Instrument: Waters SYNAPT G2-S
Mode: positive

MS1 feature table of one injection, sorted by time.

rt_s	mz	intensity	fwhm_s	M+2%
754	399.178	4.3e2	21	-
754	771.611	3.0e2	24	-
754	188.118	2.6e2	39	-
754	267.157	2.5e2	34	-
754	375.252	1.8e2	62	-
754	281.172	1.7e2	36	-
754	275.162	1.5e2	55	-
754	536.164	1.4e2	51	-
757	163.098	7.2e2	55	-
757	705.132	7.1e2	16	-
757	291.157	2.6e2	99	-
757	329.192	2.5e2	47	-
757	429.318	1.9e2	55	-
757	321.204	1.8e2	47	-
762	371.162	1.9e3	28	-
762	289.156	4.0e2	39	-
762	221.115	2.9e2	36	-
762	439.148	2.6e2	34	-
762	291.872	1.9e2	51	-
762	104.071	1.7e2	31	-
762	829.724	1.3e2	44	-
765	293.173	5.6e2	72	-
765	335.219	2.2e2	20	-
765	252.122	1.6e2	47	-
765	173.106	1.5e2	20	-
765	612.175	1.5e2	32	-
765	429.122	1.3e2	20	-
765	439.155	1.3e2	28	-
769	337.235	2.4e2	31	-
769	329.208	2.3e2	51	-
769	191.104	2.1e2	55	-
769	233.913	1.8e2	24	-
769	291.192	1.6e2	28	-
769	192.113	1.4e2	31	-
773	136.048	2.7e2	67	-
773	141.066	2.0e2	55	-
773	211.093	1.6e2	32	-
773	269.865	1.5e2	23	-
777	339.157	8.0e2	23	-
777	287.147	4.9e2	31	-
777	126.079	2.2e2	36	-
777	221.078	1.7e2	40	-
781	354.284	5.4e2	48	-
781	279.193	4.4e2	60	-
781	443.203	3.1e2	28	-
781	313.213	1.9e2	39	-
781	262.181	1.9e2	44	-
781	351.152	1.2e2	28	-
785	175.132	4.3e2	62	-
785	242.847	3.1e2	59	-
785	269.136	3.0e2	16	-
785	325.275	2.5e2	24	-
785	252.196	1.5e2	20	-
785	168.076	1.4e2	48	-
789	102.128	1.0e3	15	-
789	150.103	5.1e2	55	-
789	207.113	4.5e2	23	-
789	139.124	4.3e2	15	-
789	343.174	3.9e2	51	-
789	207.099	3.8e2	16	-
789	206.894	3.8e2	23	-
789	139.087	3.6e2	20	-
789	241.178	2.9e2	23	-
789	269.208	2.5e2	47	-
789	136.076	2.4e2	83	-
789	279.156	2.3e2	44	-
789	152.107	2.2e2	39	-
789	171.063	2.1e2	24	-
789	172.099	1.9e2	20	-
793	243.942	1.7e3	16	-
793	107.967	1.6e3	83	-
793	371.164	1.4e3	16	-
793	128.144	1.2e3	16	-
793	213.146	1.1e3	277	-
793	174.082	1.0e3	249	-
793	271.188	8.4e2	39	-
793	331.209	6.9e2	32	-
793	146.981	6.6e2	28	-
793	123.941	6.2e2	20	-
793	385.293	5.7e2	12	-
793	342.868	5.4e2	12	-
793	178.122	4.8e2	36	-
793	355.281	4.6e2	28	-
793	250.178	4.5e2	111	-
793	412.853	4.3e2	23	-
793	274.170	4.2e2	56	-
793	317.137	3.1e2	55	-
793	262.113	2.8e2	47	-
793	329.154	2.7e2	39	-
796	232.897	1.8e3	12	-
796	218.919	1.4e3	20	-
796	368.871	1.3e3	12	-
796	110.072	1.1e3	63	-
796	410.855	1.0e3	12	-
796	354.895	9.8e2	16	-
796	105.954	9.1e2	31	-
796	379.916	8.6e2	12	-
796	828.804	7.8e2	16	-
796	136.112	7.0e2	246	-
796	109.076	6.9e2	91	-
796	422.882	6.6e2	16	-
796	351.099	6.1e2	20	-
796	162.103	5.8e2	63	-
796	270.978	4.8e2	32	-
796	130.065	4.5e2	16	-
796	273.094	4.2e2	24	-
796	234.893	3.9e2	16	-
796	307.188	3.8e2	119	-
796	156.080	2.7e2	135	-
801	107.061	8.1e2	16	-
801	144.081	7.1e2	31	-
801	134.071	3.6e2	28	-
801	280.097	2.2e2	119	-
805	133.064	1.3e3	25	-
805	290.075	3.2e2	23	-
805	249.048	2.3e2	23	-
809	108.962	1.6e3	16	-
809	109.970	8.5e2	24	-
809	115.979	3.4e2	36	-
813	122.964	1.2e3	20	-
813	129.015	4.4e2	28	-
813	181.072	3.2e2	36	-
813	139.963	3.1e2	43	-
813	127.979	2.7e2	59	-
813	104.010	2.3e2	55	-
817	111.969	8.5e2	31	-
817	160.964	6.7e2	28	-
817	138.964	4.7e2	47	-
817	158.002	2.7e2	39	-
821	124.956	7.4e2	47	-
821	357.841	4.0e2	28	-
821	112.979	3.1e2	39	-
824	131.951	1.2e3	31	-
824	230.889	9.7e2	32	-
824	201.887	9.5e2	39	-
824	135.992	8.3e2	24	-
824	219.898	6.0e2	31	-
824	258.885	5.8e2	24	-
824	149.908	5.3e2	31	-
824	145.930	5.1e2	34	-
824	246.862	4.8e2	20	-
824	218.867	3.7e2	52	-
824	128.971	3.4e2	16	-
829	192.949	1.4e3	36	-
829	172.977	1.3e3	39	-
829	275.887	9.6e2	31	-
829	138.989	8.0e2	32	-
829	247.892	7.4e2	67	-
829	101.940	6.9e2	55	-
829	177.967	5.2e2	16	-
829	322.888	4.9e2	39	-
829	303.883	4.2e2	28	-
829	282.223	3.8e2	91	-
829	177.902	3.3e2	24	-
829	266.914	3.2e2	24	-
829	155.961	3.1e2	39	-
829	166.933	3.0e2	52	-
829	115.939	3.0e2	21	-
829	375.852	2.9e2	44	-
829	183.957	2.9e2	23	-
829	348.884	1.9e2	31	-
832	114.971	1.6e3	51	-
832	262.857	9.0e2	39	-
832	222.959	5.0e2	36	-
832	150.916	4.3e2	28	-
832	321.885	2.9e2	51	-
832	367.826	2.4e2	28	-
832	213.888	2.3e2	28	-
832	325.870	2.1e2	40	-
832	408.853	1.4e2	16	-
837	392.815	4.7e2	52	-
837	270.907	3.8e2	55	-
837	172.862	3.8e2	28	-
837	194.939	2.6e2	55	-
837	396.794	2.6e2	44	-
837	129.982	2.3e2	44	-
837	185.892	1.9e2	44	-
837	170.930	1.6e2	44	-
837	329.846	1.6e2	24	-
837	308.864	1.6e2	28	-
840	276.885	5.9e2	55	-
840	192.930	3.6e2	50	-
840	234.862	3.1e2	55	-
840	169.906	3.0e2	40	-
840	289.915	1.9e2	32	-
840	193.947	1.9e2	63	-
840	233.877	1.8e2	28	-
840	238.938	1.8e2	40	-
840	182.933	1.4e2	36	-
845	150.914	5.3e2	28	-
845	322.891	2.2e2	46	-
845	411.758	2.0e2	20	-
845	371.869	1.7e2	36	-
848	149.928	2.5e2	32	-
848	243.899	2.2e2	39	-
848	235.875	2.1e2	31	-
848	135.947	1.9e2	20	-
848	330.867	1.7e2	31	-
852	120.023	9.6e1	28	-
857	270.888	2.0e2	28	-
857	141.068	1.6e2	40	-
857	180.985	1.5e2	35	-
860	210.928	3.9e2	42	-
860	124.977	2.5e2	55	-
860	183.926	2.4e2	28	-
860	232.987	2.1e2	35	-
865	367.830	2.2e2	35	-
865	251.905	1.8e2	21	-
865	175.921	1.5e2	19	-
865	174.937	1.3e2	23	-
865	235.168	1.2e2	43	-
868	177.957	4.2e2	75	-
868	280.866	1.8e2	63	-
868	385.843	1.6e2	38	-
868	258.890	1.5e2	30	-
868	170.978	1.3e2	34	-
